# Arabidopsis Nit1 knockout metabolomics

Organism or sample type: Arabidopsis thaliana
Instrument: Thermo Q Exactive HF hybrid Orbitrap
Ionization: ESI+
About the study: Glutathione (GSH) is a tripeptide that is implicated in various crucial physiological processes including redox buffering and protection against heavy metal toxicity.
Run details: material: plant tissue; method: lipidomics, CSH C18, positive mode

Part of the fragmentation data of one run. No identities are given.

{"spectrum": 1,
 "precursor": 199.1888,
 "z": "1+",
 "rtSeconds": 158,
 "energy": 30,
 "data": [[74.097, 1], [100.076, 1], [199.189, 100]]}

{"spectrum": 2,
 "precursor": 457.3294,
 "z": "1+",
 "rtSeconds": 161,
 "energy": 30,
 "data": [[114.327, 1], [212.706, 2], [212.732, 1], [457.329, 100]]}

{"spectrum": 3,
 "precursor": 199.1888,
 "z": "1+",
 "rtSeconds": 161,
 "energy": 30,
 "data": [[74.097, 2], [100.076, 1], [199.189, 100]]}

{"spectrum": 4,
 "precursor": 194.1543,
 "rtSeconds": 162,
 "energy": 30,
 "data": [[98.060, 1], [104.071, 2], [135.044, 4], [194.154, 100]]}

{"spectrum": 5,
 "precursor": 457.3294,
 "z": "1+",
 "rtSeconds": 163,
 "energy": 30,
 "data": [[216.794, 2], [457.329, 100]]}

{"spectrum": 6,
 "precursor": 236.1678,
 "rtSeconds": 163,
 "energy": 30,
 "data": [[89.966, 2], [104.071, 100], [105.073, 3], [133.105, 11], [135.084, 9], [141.001, 8], [171.121, 19], [219.048, 41], [236.168, 47]]}

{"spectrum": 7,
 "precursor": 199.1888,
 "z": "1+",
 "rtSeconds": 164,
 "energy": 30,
 "data": [[74.097, 2], [100.075, 1], [199.189, 100]]}

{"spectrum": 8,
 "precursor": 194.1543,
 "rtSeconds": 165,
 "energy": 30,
 "data": [[98.060, 1], [104.071, 2], [129.073, 1], [135.044, 4], [194.154, 100]]}

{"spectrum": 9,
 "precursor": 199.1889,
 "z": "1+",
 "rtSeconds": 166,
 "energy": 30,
 "data": [[74.097, 2], [199.189, 100]]}

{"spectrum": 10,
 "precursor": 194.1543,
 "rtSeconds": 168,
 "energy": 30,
 "data": [[98.061, 1], [104.071, 2], [129.073, 1], [135.044, 4], [194.154, 100]]}

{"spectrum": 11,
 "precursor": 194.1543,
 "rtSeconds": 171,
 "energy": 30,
 "data": [[98.060, 1], [104.071, 2], [129.073, 1], [135.044, 4], [194.154, 100]]}

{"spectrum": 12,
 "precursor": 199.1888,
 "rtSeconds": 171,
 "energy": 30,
 "data": [[74.097, 2], [100.076, 1], [199.189, 100]]}

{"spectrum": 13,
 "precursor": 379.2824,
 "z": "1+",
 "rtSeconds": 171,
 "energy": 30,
 "data": [[379.282, 100]]}

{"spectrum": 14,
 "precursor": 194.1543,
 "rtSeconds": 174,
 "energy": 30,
 "data": [[98.060, 1], [104.071, 3], [129.073, 1], [135.044, 4], [194.154, 100]]}

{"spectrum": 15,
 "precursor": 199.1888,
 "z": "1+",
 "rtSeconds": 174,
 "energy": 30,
 "data": [[74.097, 2], [199.189, 100]]}

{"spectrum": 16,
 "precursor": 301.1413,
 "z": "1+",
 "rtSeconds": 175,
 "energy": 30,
 "data": [[219.177, 1], [301.143, 100]]}

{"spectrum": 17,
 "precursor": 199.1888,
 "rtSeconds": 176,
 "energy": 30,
 "data": [[74.097, 1], [199.189, 100]]}

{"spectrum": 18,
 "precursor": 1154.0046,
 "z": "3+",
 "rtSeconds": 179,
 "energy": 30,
 "data": [[86.097, 61], [120.081, 20], [289.122, 22], [354.148, 24], [372.159, 100], [373.162, 18], [390.170, 44], [485.243, 60], [503.253, 18], [604.301, 22], [1230.774, 18], [1304.301, 24], [1479.871, 21], [1480.368, 19]]}

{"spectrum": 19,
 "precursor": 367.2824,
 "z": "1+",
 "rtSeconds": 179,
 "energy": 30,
 "data": [[367.282, 100]]}

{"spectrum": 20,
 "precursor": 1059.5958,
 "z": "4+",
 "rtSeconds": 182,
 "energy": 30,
 "data": [[70.065, 100], [72.081, 27], [86.097, 49], [120.081, 43], [169.134, 26], [183.150, 54], [197.129, 38], [211.144, 43], [409.220, 58], [425.241, 33], [786.427, 28], [835.960, 29], [964.502, 39], [1147.617, 30]]}

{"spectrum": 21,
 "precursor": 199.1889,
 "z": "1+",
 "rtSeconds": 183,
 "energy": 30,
 "data": [[74.097, 2], [100.075, 1], [199.189, 100]]}

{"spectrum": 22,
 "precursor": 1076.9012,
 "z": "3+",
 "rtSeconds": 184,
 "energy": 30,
 "data": [[86.097, 68], [176.038, 22], [291.065, 65], [376.154, 61], [404.149, 100], [432.257, 22], [489.279, 60], [503.217, 50], [572.239, 26], [675.358, 52], [685.322, 35], [774.402, 48], [775.411, 22], [873.496, 33]]}

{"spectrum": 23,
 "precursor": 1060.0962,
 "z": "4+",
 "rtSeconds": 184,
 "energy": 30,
 "data": [[70.065, 100], [72.081, 35], [86.097, 58], [120.081, 46], [129.102, 31], [183.150, 55], [197.129, 43], [211.144, 40], [409.220, 70], [425.239, 40], [786.429, 33], [835.964, 36], [964.502, 52], [1147.612, 31]]}

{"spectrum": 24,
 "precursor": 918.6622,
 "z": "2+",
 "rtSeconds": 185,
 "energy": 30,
 "data": [[93.070, 5], [121.101, 6], [145.101, 7], [165.091, 25], [181.123, 7], [203.143, 11], [221.154, 100], [222.157, 12], [367.264, 10], [491.352, 10], [583.414, 30], [584.418, 12], [601.426, 58], [602.429, 22]]}

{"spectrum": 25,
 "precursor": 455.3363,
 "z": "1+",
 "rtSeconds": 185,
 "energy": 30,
 "data": [[113.838, 1], [455.335, 100]]}

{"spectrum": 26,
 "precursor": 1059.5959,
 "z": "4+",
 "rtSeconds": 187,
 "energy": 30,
 "data": [[70.065, 100], [72.081, 31], [86.097, 51], [120.081, 44], [129.102, 26], [183.149, 50], [197.129, 36], [211.145, 45], [409.220, 61], [425.241, 30], [650.364, 25], [836.463, 28], [964.500, 42], [1147.617, 28]]}

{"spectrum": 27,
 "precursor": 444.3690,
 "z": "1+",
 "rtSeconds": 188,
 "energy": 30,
 "data": [[88.997, 52], [163.181, 57], [179.029, 52], [219.166, 100]]}

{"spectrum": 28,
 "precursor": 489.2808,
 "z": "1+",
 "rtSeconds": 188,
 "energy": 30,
 "data": [[80.948, 1], [90.977, 22], [361.275, 1], [421.293, 100], [421.360, 2], [489.275, 1]]}

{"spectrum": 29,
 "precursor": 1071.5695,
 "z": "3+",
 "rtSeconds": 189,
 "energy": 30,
 "data": [[86.097, 57], [176.038, 23], [291.065, 63], [358.143, 19], [376.154, 60], [404.149, 100], [405.152, 21], [489.278, 45], [503.217, 45], [572.239, 23], [675.358, 41], [685.322, 28], [774.404, 38], [873.495, 21]]}

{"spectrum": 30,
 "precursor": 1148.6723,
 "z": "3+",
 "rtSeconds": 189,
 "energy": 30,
 "data": [[86.096, 80], [120.081, 17], [273.127, 35], [356.164, 100], [374.174, 45], [469.248, 58], [487.259, 26], [588.306, 22], [639.317, 19], [820.391, 17], [1230.761, 21], [1303.790, 16], [1304.293, 24], [1479.860, 20]]}

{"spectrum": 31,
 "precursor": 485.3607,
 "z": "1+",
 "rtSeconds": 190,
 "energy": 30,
 "data": [[213.516, 1], [485.361, 100]]}

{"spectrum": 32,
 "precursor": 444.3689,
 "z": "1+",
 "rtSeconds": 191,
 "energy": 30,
 "data": [[217.962, 34], [341.239, 34], [342.241, 100], [360.252, 42]]}

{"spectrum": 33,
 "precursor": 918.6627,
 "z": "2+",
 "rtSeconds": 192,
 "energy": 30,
 "data": [[119.086, 6], [121.101, 5], [145.101, 6], [165.091, 23], [181.122, 8], [203.143, 11], [221.154, 100], [222.157, 11], [367.263, 10], [491.352, 14], [583.415, 42], [584.418, 15], [601.426, 90], [602.429, 33]]}

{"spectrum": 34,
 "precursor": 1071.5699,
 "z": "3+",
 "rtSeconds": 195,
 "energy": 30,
 "data": [[86.097, 100], [360.158, 25], [388.154, 62], [432.257, 16], [487.223, 30], [489.279, 40], [556.244, 30], [669.328, 29], [675.358, 34], [676.361, 14], [758.376, 30], [759.380, 13], [774.426, 28], [873.495, 22]]}

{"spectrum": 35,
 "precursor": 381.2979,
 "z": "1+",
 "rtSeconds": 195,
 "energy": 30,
 "data": [[381.181, 1], [381.298, 100], [381.387, 1], [381.413, 1]]}

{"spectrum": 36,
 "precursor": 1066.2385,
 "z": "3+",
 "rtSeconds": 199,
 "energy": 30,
 "data": [[86.097, 100], [360.159, 24], [388.154, 60], [389.158, 13], [487.222, 29], [489.280, 31], [556.243, 28], [574.254, 12], [669.328, 30], [675.358, 30], [758.376, 26], [774.427, 22], [873.494, 14], [1073.609, 11]]}

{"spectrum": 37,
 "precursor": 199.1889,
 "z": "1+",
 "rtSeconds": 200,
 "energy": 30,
 "data": [[74.097, 1], [199.189, 100]]}

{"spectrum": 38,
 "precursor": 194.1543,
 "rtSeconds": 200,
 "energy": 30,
 "data": [[98.060, 1], [104.071, 3], [129.073, 1], [135.044, 3], [194.154, 100]]}

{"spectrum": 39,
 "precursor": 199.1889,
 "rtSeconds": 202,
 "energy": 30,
 "data": [[74.096, 1], [80.948, 1], [100.076, 1], [199.189, 100]]}

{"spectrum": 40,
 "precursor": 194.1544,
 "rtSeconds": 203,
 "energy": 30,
 "data": [[98.060, 1], [104.071, 2], [129.073, 1], [135.044, 3], [194.154, 100]]}

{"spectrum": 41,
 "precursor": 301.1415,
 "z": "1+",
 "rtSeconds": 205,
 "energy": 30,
 "data": [[214.873, 1], [301.142, 100]]}

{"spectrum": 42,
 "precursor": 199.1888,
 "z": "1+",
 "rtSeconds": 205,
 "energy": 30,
 "data": [[74.096, 2], [100.076, 1], [199.189, 100]]}

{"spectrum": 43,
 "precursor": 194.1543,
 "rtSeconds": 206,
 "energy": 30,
 "data": [[98.060, 1], [104.071, 4], [129.073, 2], [135.044, 4], [194.154, 100]]}

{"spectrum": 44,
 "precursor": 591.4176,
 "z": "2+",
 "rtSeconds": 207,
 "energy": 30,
 "data": [[147.847, 1], [147.861, 1], [213.350, 1], [591.418, 100]]}

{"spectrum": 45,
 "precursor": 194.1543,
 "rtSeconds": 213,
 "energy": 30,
 "data": [[98.060, 2], [104.071, 4], [129.073, 2], [135.044, 3], [194.154, 100]]}

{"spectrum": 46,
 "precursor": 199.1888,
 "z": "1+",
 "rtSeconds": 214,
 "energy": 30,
 "data": [[74.097, 1], [100.076, 1], [199.189, 100]]}

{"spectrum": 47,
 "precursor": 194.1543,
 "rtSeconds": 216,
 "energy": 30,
 "data": [[98.060, 1], [104.071, 5], [129.073, 2], [135.044, 3], [194.154, 100]]}

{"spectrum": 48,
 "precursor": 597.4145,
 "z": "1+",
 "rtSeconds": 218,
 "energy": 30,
 "data": [[79.054, 2], [81.070, 3], [91.054, 1], [93.070, 3], [94.073, 1], [95.086, 2], [96.089, 1], [107.086, 1], [108.089, 1], [109.101, 1], [121.101, 2], [135.116, 1], [203.052, 1], [597.409, 100]]}

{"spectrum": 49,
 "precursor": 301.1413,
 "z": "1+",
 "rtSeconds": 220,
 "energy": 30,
 "data": [[106.065, 1], [301.143, 100]]}

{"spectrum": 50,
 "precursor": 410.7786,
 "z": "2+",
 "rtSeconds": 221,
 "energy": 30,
 "data": [[81.070, 3], [86.097, 11], [93.070, 3], [95.086, 2], [104.107, 3], [125.000, 4], [179.143, 4], [184.074, 100], [185.077, 3], [303.232, 8], [305.248, 3], [359.258, 7], [410.778, 7], [637.483, 9]]}

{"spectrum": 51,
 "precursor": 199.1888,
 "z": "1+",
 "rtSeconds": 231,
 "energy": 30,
 "data": [[74.097, 2], [199.189, 100]]}

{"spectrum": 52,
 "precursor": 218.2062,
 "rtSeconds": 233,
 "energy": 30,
 "data": [[138.996, 50], [143.999, 72], [144.866, 51], [145.000, 100], [162.026, 87]]}

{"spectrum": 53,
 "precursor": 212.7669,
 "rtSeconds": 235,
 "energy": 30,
 "data": [[98.766, 92], [120.937, 88], [136.846, 100]]}

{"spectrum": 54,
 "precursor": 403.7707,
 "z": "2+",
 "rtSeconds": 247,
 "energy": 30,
 "data": [[79.054, 7], [81.070, 9], [93.070, 11], [95.086, 9], [121.101, 9], [179.143, 12], [203.154, 7], [247.206, 7], [261.222, 20], [331.263, 22], [333.261, 100], [333.763, 30], [349.274, 36], [405.300, 22]]}

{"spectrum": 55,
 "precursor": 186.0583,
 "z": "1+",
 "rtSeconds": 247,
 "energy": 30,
 "data": [[93.058, 1], [106.065, 6], [168.048, 2], [186.058, 100]]}

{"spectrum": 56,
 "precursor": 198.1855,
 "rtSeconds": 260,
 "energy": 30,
 "data": [[83.086, 1], [198.186, 100]]}

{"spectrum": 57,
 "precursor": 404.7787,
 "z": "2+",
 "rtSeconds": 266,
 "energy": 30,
 "data": [[81.070, 11], [95.086, 9], [109.101, 4], [179.143, 11], [203.154, 5], [247.206, 6], [261.222, 13], [306.279, 4], [331.264, 15], [334.269, 100], [334.770, 28], [349.274, 26], [350.279, 3], [667.529, 3]]}

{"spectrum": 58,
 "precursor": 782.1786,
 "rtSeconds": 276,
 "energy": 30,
 "data": [[86.097, 8], [125.000, 4], [184.074, 100]]}

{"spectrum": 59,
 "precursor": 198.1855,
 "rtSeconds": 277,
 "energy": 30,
 "data": [[83.086, 1], [198.186, 100]]}

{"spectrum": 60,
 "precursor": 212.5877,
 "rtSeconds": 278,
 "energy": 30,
 "data": [[70.065, 13], [95.049, 60], [141.001, 100], [180.125, 11]]}

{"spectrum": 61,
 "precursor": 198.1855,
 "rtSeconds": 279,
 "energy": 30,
 "data": [[83.085, 1], [97.101, 1], [198.186, 100]]}

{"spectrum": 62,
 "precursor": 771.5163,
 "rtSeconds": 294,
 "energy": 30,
 "data": [[71.086, 2], [81.070, 2], [83.086, 2], [86.097, 9], [95.086, 4], [109.101, 2], [125.000, 5], [176.993, 3], [184.074, 100], [185.077, 13], [195.003, 86], [577.520, 9], [599.502, 4], [771.513, 19]]}

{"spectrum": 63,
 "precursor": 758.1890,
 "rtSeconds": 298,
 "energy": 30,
 "data": [[86.097, 9], [125.000, 5], [184.074, 100]]}

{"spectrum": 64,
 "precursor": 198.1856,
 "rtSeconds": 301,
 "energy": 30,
 "data": [[83.086, 1], [198.186, 100]]}

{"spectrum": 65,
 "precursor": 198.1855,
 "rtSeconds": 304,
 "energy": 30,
 "data": [[83.086, 1], [97.101, 1], [198.186, 100]]}

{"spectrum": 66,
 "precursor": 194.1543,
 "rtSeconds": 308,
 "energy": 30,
 "data": [[98.060, 1], [104.071, 2], [129.073, 1], [135.044, 3], [194.154, 100]]}

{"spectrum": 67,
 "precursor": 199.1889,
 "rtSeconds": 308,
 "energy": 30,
 "data": [[74.097, 2], [199.189, 100]]}

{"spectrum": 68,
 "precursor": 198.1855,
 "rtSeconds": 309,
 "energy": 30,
 "data": [[83.086, 1], [97.101, 1], [198.186, 100]]}

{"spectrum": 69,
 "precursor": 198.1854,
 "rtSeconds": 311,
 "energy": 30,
 "data": [[83.086, 1], [97.101, 1], [198.186, 100]]}

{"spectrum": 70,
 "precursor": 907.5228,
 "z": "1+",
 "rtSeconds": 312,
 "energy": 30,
 "data": [[441.193, 3], [467.172, 2], [468.180, 2], [469.187, 3], [495.166, 6], [496.174, 4], [512.208, 2], [541.209, 10], [569.203, 100], [596.191, 2], [597.198, 15], [601.230, 3], [628.217, 13], [629.225, 26]]}

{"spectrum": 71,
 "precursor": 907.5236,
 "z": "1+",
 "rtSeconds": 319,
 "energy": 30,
 "data": [[441.193, 2], [467.172, 2], [468.180, 2], [469.188, 2], [495.166, 6], [496.174, 4], [541.209, 11], [553.210, 2], [569.204, 100], [596.191, 2], [597.199, 14], [601.230, 3], [628.217, 14], [629.225, 30]]}

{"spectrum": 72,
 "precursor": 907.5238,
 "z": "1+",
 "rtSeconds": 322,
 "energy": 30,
 "data": [[441.192, 3], [467.172, 3], [468.182, 2], [469.187, 3], [495.166, 6], [496.174, 5], [541.209, 14], [553.220, 5], [569.204, 100], [596.190, 2], [597.199, 15], [601.230, 4], [628.217, 15], [629.225, 31]]}

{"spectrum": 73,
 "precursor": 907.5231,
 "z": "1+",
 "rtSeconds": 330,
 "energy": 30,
 "data": [[441.193, 3], [467.171, 3], [469.188, 2], [495.166, 11], [496.173, 4], [541.209, 23], [569.204, 100], [597.199, 3], [600.222, 5], [601.230, 7], [628.217, 36], [629.225, 52], [819.506, 7], [907.525, 2]]}

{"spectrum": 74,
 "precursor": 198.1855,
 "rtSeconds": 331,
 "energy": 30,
 "data": [[83.086, 1], [97.101, 1], [198.186, 100]]}

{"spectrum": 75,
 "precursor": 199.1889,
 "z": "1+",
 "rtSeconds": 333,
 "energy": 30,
 "data": [[74.096, 2], [199.189, 100]]}

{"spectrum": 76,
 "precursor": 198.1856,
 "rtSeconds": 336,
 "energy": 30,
 "data": [[83.086, 1], [97.102, 1], [198.186, 100]]}

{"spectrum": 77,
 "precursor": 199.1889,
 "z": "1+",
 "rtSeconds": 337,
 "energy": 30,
 "data": [[74.097, 2], [199.189, 100]]}

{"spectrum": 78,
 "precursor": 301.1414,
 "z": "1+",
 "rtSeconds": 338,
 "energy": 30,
 "data": [[106.065, 2], [301.142, 100]]}

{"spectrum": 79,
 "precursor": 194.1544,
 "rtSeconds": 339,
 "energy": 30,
 "data": [[98.060, 1], [104.071, 3], [129.073, 2], [135.044, 3], [194.154, 100]]}

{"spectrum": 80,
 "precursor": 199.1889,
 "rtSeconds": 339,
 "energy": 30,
 "data": [[74.097, 2], [199.189, 100]]}

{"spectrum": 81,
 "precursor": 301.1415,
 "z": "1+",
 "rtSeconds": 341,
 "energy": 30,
 "data": [[301.142, 100]]}

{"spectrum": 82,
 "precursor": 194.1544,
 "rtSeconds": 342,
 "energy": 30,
 "data": [[98.060, 1], [104.071, 3], [129.073, 1], [135.044, 3], [194.154, 100]]}

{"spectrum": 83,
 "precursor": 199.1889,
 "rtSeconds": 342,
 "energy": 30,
 "data": [[74.096, 1], [100.076, 1], [199.189, 100]]}

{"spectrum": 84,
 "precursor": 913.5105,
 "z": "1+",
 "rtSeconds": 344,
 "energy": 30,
 "data": [[532.172, 2], [545.181, 1], [549.174, 4], [560.204, 100], [561.212, 97], [563.190, 10], [577.207, 35], [592.231, 3], [604.194, 6], [605.198, 6], [621.194, 2], [636.220, 11], [637.228, 59], [913.510, 59]]}

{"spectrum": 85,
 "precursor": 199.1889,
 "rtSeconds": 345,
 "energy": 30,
 "data": [[74.097, 2], [100.076, 1], [199.189, 100]]}

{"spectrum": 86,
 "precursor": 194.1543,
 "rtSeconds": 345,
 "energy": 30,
 "data": [[98.060, 2], [104.071, 4], [129.073, 2], [135.044, 3], [194.154, 100]]}

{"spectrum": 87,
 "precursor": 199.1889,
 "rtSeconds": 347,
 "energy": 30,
 "data": [[74.097, 2], [100.076, 1], [199.189, 100]]}

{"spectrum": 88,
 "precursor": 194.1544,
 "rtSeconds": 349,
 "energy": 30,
 "data": [[98.060, 1], [104.071, 4], [129.073, 1], [135.044, 4], [194.154, 100]]}

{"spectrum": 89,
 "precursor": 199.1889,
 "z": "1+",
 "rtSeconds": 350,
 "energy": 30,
 "data": [[74.096, 2], [83.086, 1], [100.076, 1], [199.189, 100]]}

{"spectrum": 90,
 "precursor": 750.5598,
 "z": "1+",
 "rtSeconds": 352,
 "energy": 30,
 "data": [[88.112, 100], [151.075, 1]]}

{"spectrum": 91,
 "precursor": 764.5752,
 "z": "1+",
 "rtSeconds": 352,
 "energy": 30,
 "data": [[102.128, 100]]}
